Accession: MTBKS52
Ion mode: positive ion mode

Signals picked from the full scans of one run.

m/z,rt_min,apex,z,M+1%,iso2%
152.052,1.32,1.0e1,-,-,-
128.952,1.33,2.3e1,-,-,-
158.962,1.34,3.5e1,-,-,-
101.022,1.34,8.1e0,-,-,-
467.980,1.34,6.1e0,-,-,-
130.046,1.35,1.9e1,-,-,-
562.973,1.35,4.1e0,-,-,-
157.013,1.36,2.5e1,-,-,-
148.061,1.36,2.3e1,-,-,-
113.966,1.37,2.6e1,-,-,-
158.007,1.37,8.1e0,-,-,-
362.001,1.37,5.1e0,-,-,-
104.107,1.38,2.8e1,-,-,-
139.007,1.38,2.8e1,-,-,-
263.955,1.38,1.8e1,-,-,-
273.952,1.38,1.4e1,-,-,-
271.960,1.38,8.1e0,-,-,-
111.009,1.39,1.6e1,-,-,-
102.060,1.39,1.0e1,-,-,-
437.979,1.40,2.5e1,-,-,-
256.134,1.40,6.2e0,-,-,-
104.053,1.40,2.3e1,-,-,-
115.040,1.40,1.2e1,-,-,-
297.081,1.40,9.2e0,-,-,-
163.098,1.40,3.0e0,-,-,-
104.057,1.41,1.9e1,-,-,-
123.055,1.41,1.1e1,-,-,-
269.969,1.43,1.7e1,-,-,-
172.984,1.43,6.1e0,-,-,-
349.976,1.43,5.1e0,-,-,-
203.059,1.44,5.1e0,-,-,-
431.952,1.45,2.1e1,-,-,-
447.982,1.45,1.7e1,-,-,-
134.043,1.45,1.3e1,-,-,-
409.009,1.47,1.9e1,-,-,-
407.995,1.47,9.1e0,-,-,-
123.059,1.47,3.0e0,-,-,-
335.950,1.48,2.2e1,-,-,-
187.946,1.48,7.0e0,-,-,-
452.983,1.49,2.4e1,1,29,-
463.991,1.49,1.8e1,-,-,-
147.026,1.49,1.3e1,-,-,-
464.980,1.49,1.2e1,-,-,-
134.047,1.49,7.1e0,-,-,-
118.086,1.49,6.8e0,-,-,-
143.035,1.50,4.2e1,-,-,-
125.025,1.50,3.9e1,-,-,-
462.987,1.50,3.5e1,-,-,-
285.946,1.50,1.1e1,-,-,-
110.005,1.50,5.1e0,-,-,-
442.977,1.51,1.8e1,-,-,-
447.972,1.51,1.4e1,-,-,-
187.018,1.51,1.0e1,-,-,-
308.970,1.51,5.1e0,-,-,-
113.025,1.51,4.2e1,-,-,-
123.007,1.51,1.4e1,-,-,-
263.007,1.51,1.3e1,-,-,-
223.069,1.51,8.8e0,-,-,-
431.957,1.52,1.3e1,-,-,-
436.994,1.52,1.3e1,-,-,-
247.127,1.52,1.0e1,-,-,-
111.007,1.53,2.9e1,-,-,-
113.964,1.53,1.7e1,-,-,-
147.079,1.54,1.1e1,-,-,-
155.973,1.54,8.1e0,-,-,-
886.949,1.54,4.1e0,-,-,-
230.991,1.55,3.8e1,-,-,-
287.974,1.55,3.1e1,-,-,-
381.086,1.55,2.8e1,-,-,-
175.025,1.55,2.2e1,-,-,-
433.969,1.55,1.1e1,-,-,-
157.014,1.56,3.5e1,-,-,-
215.020,1.56,3.4e1,-,-,-
287.980,1.56,3.1e1,-,-,-
189.123,1.56,1.9e1,-,-,-
179.070,1.56,4.1e0,-,-,-
201.956,1.57,3.9e1,-,-,-
263.957,1.57,3.5e1,-,-,-
187.106,1.58,1.1e1,-,-,-
130.968,1.61,3.8e1,-,-,-
113.019,1.61,5.1e0,-,-,-
277.031,1.62,2.2e1,-,-,-
114.050,1.62,3.0e0,-,-,-
117.941,1.62,8.1e0,-,-,-
116.067,1.62,5.1e0,-,-,-
143.957,1.63,2.0e1,-,-,-
175.108,1.64,1.0e1,-,-,-
263.012,1.64,9.3e0,-,-,-
314.973,1.64,5.1e0,-,-,-
229.158,1.65,1.4e1,-,-,-
544.139,1.65,1.1e1,-,-,-
216.968,1.65,5.1e0,-,-,-
211.968,1.66,2.1e1,-,-,-
140.965,1.66,8.1e0,-,-,-
163.100,1.66,7.1e0,-,-,-
348.072,1.67,1.6e1,-,-,-
127.037,1.68,1.1e1,-,-,-
202.954,1.69,1.1e1,-,-,-
184.992,1.69,8.4e0,-,-,-
244.995,1.69,6.1e0,-,-,-
